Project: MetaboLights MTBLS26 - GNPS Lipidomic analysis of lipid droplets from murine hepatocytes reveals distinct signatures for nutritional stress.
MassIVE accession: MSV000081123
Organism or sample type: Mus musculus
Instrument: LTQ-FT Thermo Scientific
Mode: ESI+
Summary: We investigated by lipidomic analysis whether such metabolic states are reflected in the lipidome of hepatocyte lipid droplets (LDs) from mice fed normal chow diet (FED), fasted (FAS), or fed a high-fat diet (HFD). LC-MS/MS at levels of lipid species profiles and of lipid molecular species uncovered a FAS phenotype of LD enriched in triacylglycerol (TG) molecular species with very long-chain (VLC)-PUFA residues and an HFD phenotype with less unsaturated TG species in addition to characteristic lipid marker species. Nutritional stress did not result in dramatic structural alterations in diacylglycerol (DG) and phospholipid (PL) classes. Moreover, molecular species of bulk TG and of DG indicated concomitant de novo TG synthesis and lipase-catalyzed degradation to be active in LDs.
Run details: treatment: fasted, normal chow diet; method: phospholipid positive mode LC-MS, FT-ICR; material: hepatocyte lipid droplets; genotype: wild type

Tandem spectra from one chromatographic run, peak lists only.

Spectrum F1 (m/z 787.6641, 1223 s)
strong (>30%): 599.434 769.496
medium (5-30%): 465.328 487.396 489.338 491.359 519.381 545.405 571.431 600.464 625.397 751.576 770.530
weak (<5%): 287.233 439.310 513.354 517.324 543.361 547.390 569.398 573.395 597.370 601.485

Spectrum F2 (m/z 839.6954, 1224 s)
strong (>30%): 822.547
medium (5-30%): 542.359 543.377 544.367 545.310 546.404 570.439 571.467 572.418 595.489 596.427 597.447 598.418 600.437 804.696 821.586
weak (<5%): 337.257 541.305 569.385 599.418

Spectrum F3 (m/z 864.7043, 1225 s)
strong (>30%): 847.577
medium (5-30%): 337.219 518.356 519.407 567.355 569.367 571.409 595.371 596.414 597.391 599.424 829.599 846.570
weak (<5%): 517.294 568.372 593.428 598.485 622.370

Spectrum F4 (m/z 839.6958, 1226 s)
strong (>30%): 598.426 822.558
medium (5-30%): 337.286 541.289 542.375 543.379 544.326 545.468 546.519 570.378 572.349 596.404 597.405 599.426 600.521 804.656 821.613
weak (<5%): 338.170 569.361 571.352 595.413

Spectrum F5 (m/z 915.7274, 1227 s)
strong (>30%): 570.392 635.396 898.566
medium (5-30%): 317.351 319.220 337.185 338.224 569.333 593.634 594.394 595.433 596.394 597.312 598.340 618.387 619.501 620.509 621.250 622.173 637.501 648.547 661.567 880.786
weak (<5%): 311.231 611.488 645.494 646.440 659.407

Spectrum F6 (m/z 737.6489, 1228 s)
strong (>30%): 439.307 463.310 464.316 575.355 576.327
medium (5-30%): 263.119 437.294 440.331 465.342 719.409 720.466
weak (<5%): 466.336 491.394 519.370 547.399

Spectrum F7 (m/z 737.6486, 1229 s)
strong (>30%): 439.309 440.310 463.311 464.302 575.431 576.449
medium (5-30%): 263.145 437.283 465.329 466.347 719.405 720.429
weak (<5%): 438.325 519.313 547.388

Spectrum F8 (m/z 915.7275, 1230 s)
strong (>30%): 569.378 570.412 596.382 898.586
medium (5-30%): 293.204 311.260 317.125 337.260 594.080 595.421 597.422 598.399 617.423 618.447 619.321 620.390 621.379 622.369 635.457 646.500 648.514 880.775 897.550
weak (<5%): 309.196 335.294 338.276 637.439 647.432

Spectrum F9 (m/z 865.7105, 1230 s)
strong (>30%): 848.536
medium (5-30%): 567.464 568.377 569.340 570.379 571.426 572.352 595.398 596.389 597.474 598.391 830.712

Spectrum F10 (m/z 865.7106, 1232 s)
strong (>30%): 848.561
medium (5-30%): 567.401 568.396 569.374 570.432 571.460 572.412 595.422 596.422 597.512 598.484 830.521
weak (<5%): 338.191 600.457

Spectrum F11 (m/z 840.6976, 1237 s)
strong (>30%): 823.564
medium (5-30%): 542.415 544.197 545.498 546.424 547.514 569.602 571.470 573.414 596.589 598.402 599.479 601.499 805.683
weak (<5%): 337.388 379.027 517.423 519.382 521.515 523.547 541.229 543.363 572.465 575.571 597.374 600.409 725.411

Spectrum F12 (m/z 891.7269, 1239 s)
strong (>30%): 874.605
medium (5-30%): 593.381 594.355 595.361 596.356 597.463 598.408 611.531 635.579 637.464 856.637
weak (<5%): 317.099 337.168 599.323 873.579

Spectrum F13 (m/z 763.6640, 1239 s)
strong (>30%): 463.289 465.359 573.376 601.469 602.492 745.522
medium (5-30%): 464.346 466.351 489.327 491.377 519.362 545.366 547.404 574.329 727.547 746.554
weak (<5%): 263.191 492.418 517.312 575.443 728.594

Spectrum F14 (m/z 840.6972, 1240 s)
strong (>30%): 823.604
medium (5-30%): 260.164 338.800 542.195 543.436 544.248 569.264 571.264 573.477 574.499 575.597 578.300 596.340 597.674 598.410 599.270 600.374 601.300 602.219 753.695 805.742
weak (<5%): 338.102 493.576 546.707 572.479 603.528 623.597 738.525

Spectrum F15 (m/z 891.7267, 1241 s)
strong (>30%): 597.466 873.671 874.643
medium (5-30%): 337.187 593.426 594.401 595.439 596.452 598.411 611.443 855.534 856.507
weak (<5%): 241.251 317.207 335.191 571.421 572.533 599.467 600.499 637.241

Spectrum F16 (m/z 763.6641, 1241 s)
strong (>30%): 463.297 465.335 601.447 745.485
medium (5-30%): 464.366 466.364 489.347 491.345 519.358 545.410 547.410 573.438 574.452 575.471 602.484 727.566 746.482
weak (<5%): 263.152 492.394 493.391 517.318 728.568

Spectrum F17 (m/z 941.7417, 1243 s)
strong (>30%): 595.367 596.411 924.547
medium (5-30%): 311.203 335.313 337.225 338.200 597.423 598.383 622.481 644.390 645.386 646.427 647.376 648.476 661.515 906.583 925.130
weak (<5%): 293.362 294.246 309.230 319.340 336.181 620.492 621.342 643.417 659.291 923.532

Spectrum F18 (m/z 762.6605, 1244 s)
strong (>30%): 463.294 465.318 573.389 601.454 745.477
medium (5-30%): 489.344 491.362 519.381 545.376 547.320 575.466 727.528
weak (<5%): 439.343 440.314 493.312 517.273

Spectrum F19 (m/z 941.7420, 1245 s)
strong (>30%): 595.416 596.434 924.604
medium (5-30%): 241.118 293.174 311.189 335.153 337.233 338.347 597.362 598.413 619.359 620.468 621.343 622.449 643.341 644.337 645.437 646.407 647.391 648.435 906.625 923.594
weak (<5%): 261.113 309.165 312.300 594.502 661.635

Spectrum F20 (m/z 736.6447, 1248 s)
strong (>30%): 439.291 463.284 575.410
medium (5-30%): 263.163 437.313 465.469 719.407
weak (<5%): 491.324

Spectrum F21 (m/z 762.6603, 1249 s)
strong (>30%): 463.301 465.320 601.424 745.484
medium (5-30%): 489.293 491.350 517.400 519.365 545.393 547.387 573.419 575.442 727.513
weak (<5%): 263.269 493.308

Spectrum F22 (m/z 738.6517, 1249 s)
strong (>30%): 439.322 440.296 441.338 463.321 464.320 465.317 576.471 577.433
medium (5-30%): 263.196 264.130 438.268 466.309 467.371 520.342 575.460 721.423
weak (<5%): 549.325

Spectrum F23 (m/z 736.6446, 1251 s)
strong (>30%): 439.297 463.301 575.425
medium (5-30%): 263.145 465.303 719.401
weak (<5%): 437.225 491.344 547.297

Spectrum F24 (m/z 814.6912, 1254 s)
strong (>30%): 517.358 599.413 796.568 797.548
medium (5-30%): 467.397 468.366 519.354 543.307 545.404 571.423 573.440 597.394 779.538
weak (<5%): 311.155 312.197 337.197 515.393 516.391 546.429 547.505 548.446 572.442 574.424 600.389 778.523

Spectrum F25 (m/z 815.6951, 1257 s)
strong (>30%): 517.332 599.440 797.539
medium (5-30%): 519.391 545.384 571.395 573.455 597.388 600.460 779.493 798.482
weak (<5%): 337.219 518.409 543.373 598.424

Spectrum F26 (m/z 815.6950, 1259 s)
strong (>30%): 517.350 599.414 797.508
medium (5-30%): 518.383 519.393 545.414 571.417 573.426 597.431 600.474 779.570 798.038 798.599
weak (<5%): 337.203 515.318 520.405 543.400 598.446 780.584

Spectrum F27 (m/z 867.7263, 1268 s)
strong (>30%): 850.565
medium (5-30%): 569.421 570.355 571.464 572.376 574.346 596.475 598.417 600.503 832.674
weak (<5%): 597.463 599.388

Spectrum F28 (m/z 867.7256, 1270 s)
strong (>30%): 850.565
medium (5-30%): 569.338 570.423 571.378 572.381 597.429 598.405 600.484 832.620 849.637
weak (<5%): 573.512 574.404 596.480 599.481

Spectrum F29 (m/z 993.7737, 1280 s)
strong (>30%): 647.457 648.439 976.624
medium (5-30%): 293.183 311.220 337.210 646.878 695.418 696.449 975.643
weak (<5%): 294.154 338.297 650.618 671.392 672.486 958.598

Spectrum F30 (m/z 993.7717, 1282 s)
strong (>30%): 647.439 648.436 976.619
medium (5-30%): 311.128 337.189 650.423 672.457 695.457 696.428
weak (<5%): 293.138 385.177 645.480 649.534 671.537 958.596 975.661

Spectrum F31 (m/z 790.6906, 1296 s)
strong (>30%): 491.323 493.362 517.315 519.392 573.383 575.447 601.446 773.565
medium (5-30%): 468.343 521.377 545.414 547.382 574.404 576.500 602.433 755.518 772.558
weak (<5%): 263.153 313.326 319.224 467.324 492.439 516.344 522.393 548.419 549.459 577.385 754.499

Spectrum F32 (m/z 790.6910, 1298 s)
strong (>30%): 491.334 493.349 517.320 519.367 573.434 575.422 601.439 773.528
medium (5-30%): 521.391 545.354 547.421 755.579
weak (<5%): 257.133 263.245 313.292 572.928 577.483 772.482

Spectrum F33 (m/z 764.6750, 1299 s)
strong (>30%): 465.338 467.322 491.355 575.408
medium (5-30%): 263.183 463.339 493.360 519.334 521.376 547.419 549.410 603.397 747.403
weak (<5%): 577.502

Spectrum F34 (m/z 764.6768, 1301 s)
strong (>30%): 465.293 467.350 491.322 547.406 575.391
medium (5-30%): 263.143 463.301 493.357 519.396 521.382 549.418 603.433 747.114 747.617
weak (<5%): 577.423

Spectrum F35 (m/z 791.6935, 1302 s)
strong (>30%): 491.343 493.364 517.306 519.371 547.431 573.415 575.423 601.466 773.536
medium (5-30%): 494.406 520.396 521.356 545.393 574.434 576.455 602.464 755.622 774.596
weak (<5%): 263.164 313.312 492.387 495.402 518.407 549.398 577.523 629.384

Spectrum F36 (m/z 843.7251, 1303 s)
strong (>30%): 826.605
medium (5-30%): 545.410 546.376 548.509 571.464 572.474 574.430 598.406 599.423 600.377 808.561 825.640
weak (<5%): 547.419

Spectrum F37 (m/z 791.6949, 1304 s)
strong (>30%): 491.385 493.369 517.327 519.384 573.411 575.421 601.461 773.563
medium (5-30%): 494.355 518.388 520.409 521.415 545.409 547.400 574.380 576.477 602.490 755.500 774.546
weak (<5%): 263.158 313.276 495.429 549.435 577.450

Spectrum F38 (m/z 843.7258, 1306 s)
strong (>30%): 826.605
medium (5-30%): 545.465 546.415 548.338 571.382 572.369 574.413 599.402 600.387 808.488 825.684
weak (<5%): 573.414 598.416

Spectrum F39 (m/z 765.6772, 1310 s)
strong (>30%): 465.401 467.345 468.335 491.314 492.340 575.386 576.373
medium (5-30%): 263.148 463.379 464.401 466.372 493.327 494.342 519.359 520.372 521.425 547.388 548.392 549.493 550.561 577.369 578.478 603.427 604.406 747.473 748.467
weak (<5%): 245.272 522.427

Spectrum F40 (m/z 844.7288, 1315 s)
strong (>30%): 546.467 547.446 827.740
medium (5-30%): 522.319 549.002 549.776 571.617 573.770 574.478 575.393 600.626 601.234 603.494 615.237 617.781 618.868
weak (<5%): 545.068 548.403 572.490 573.091 598.720 675.360 826.485

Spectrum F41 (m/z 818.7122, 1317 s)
strong (>30%): 520.355 600.438 800.531 801.520
medium (5-30%): 518.363 519.419 521.364 522.386 545.442 546.410 547.395 548.373 572.409 573.442 574.429 575.467 576.510 577.457 599.454 601.487 602.491 603.457 783.582
weak (<5%): 517.298 523.350 549.365 782.617

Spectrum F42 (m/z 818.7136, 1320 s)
strong (>30%): 800.549 801.571
medium (5-30%): 518.366 519.393 520.393 521.410 522.383 523.424 544.497 545.388 546.395 547.402 548.464 572.406 573.475 574.491 575.467 576.428 577.430 599.449 600.470 601.487 602.488 603.431 783.574
weak (<5%): 549.423

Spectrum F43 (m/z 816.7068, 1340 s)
strong (>30%): 575.418 799.534
medium (5-30%): 517.311 519.322 521.399 543.367 545.362 547.380 549.419 571.402 573.372 577.398 599.404 601.444 781.489
weak (<5%): 313.253 495.437

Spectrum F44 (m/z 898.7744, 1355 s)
strong (>30%): 881.638
medium (5-30%): 599.466 600.476 601.452 863.773 881.094
weak (<5%): 598.481

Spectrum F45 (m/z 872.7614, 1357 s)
strong (>30%): 855.626
medium (5-30%): 573.389 574.473 575.430 599.456 600.472 601.424 837.702

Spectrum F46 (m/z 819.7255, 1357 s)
strong (>30%): 519.396 521.382 545.402 547.381 573.436 575.430 601.479 801.516
medium (5-30%): 522.414 546.462 548.459 549.438 574.509 576.468 577.404 602.504 783.520 802.437
weak (<5%): 263.183 313.237 520.392 572.936 603.499

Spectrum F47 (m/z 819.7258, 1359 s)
strong (>30%): 519.356 521.387 545.403 547.443 573.438 575.420 601.454 801.530
medium (5-30%): 520.420 522.398 546.424 548.431 549.404 574.525 576.474 602.521 783.533 802.493
weak (<5%): 263.211 313.255 577.536 603.421

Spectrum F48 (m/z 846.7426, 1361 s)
strong (>30%): 549.474 574.492 575.512 829.528
medium (5-30%): 489.404 547.545 548.469 571.720 572.515 573.464 576.412 577.361 600.492 828.973 830.038
weak (<5%): 352.909 546.268 562.333 601.526 811.821

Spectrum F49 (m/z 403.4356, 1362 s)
strong (>30%): 277.167 385.408
medium (5-30%): 146.876 263.051 286.948 289.091 301.277 311.364 319.273 329.222 333.727 367.309

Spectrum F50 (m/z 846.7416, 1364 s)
strong (>30%): 575.446 601.409 829.617
medium (5-30%): 546.362 547.569 548.435 549.490 550.078 551.554 561.305 572.199 572.728 573.503 574.688 599.553 600.516 811.326 811.851
weak (<5%): 286.338 336.325 576.276

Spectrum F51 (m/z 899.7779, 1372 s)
strong (>30%): 882.656
medium (5-30%): 599.403 600.432 601.514 602.490 864.855
weak (<5%): 881.626
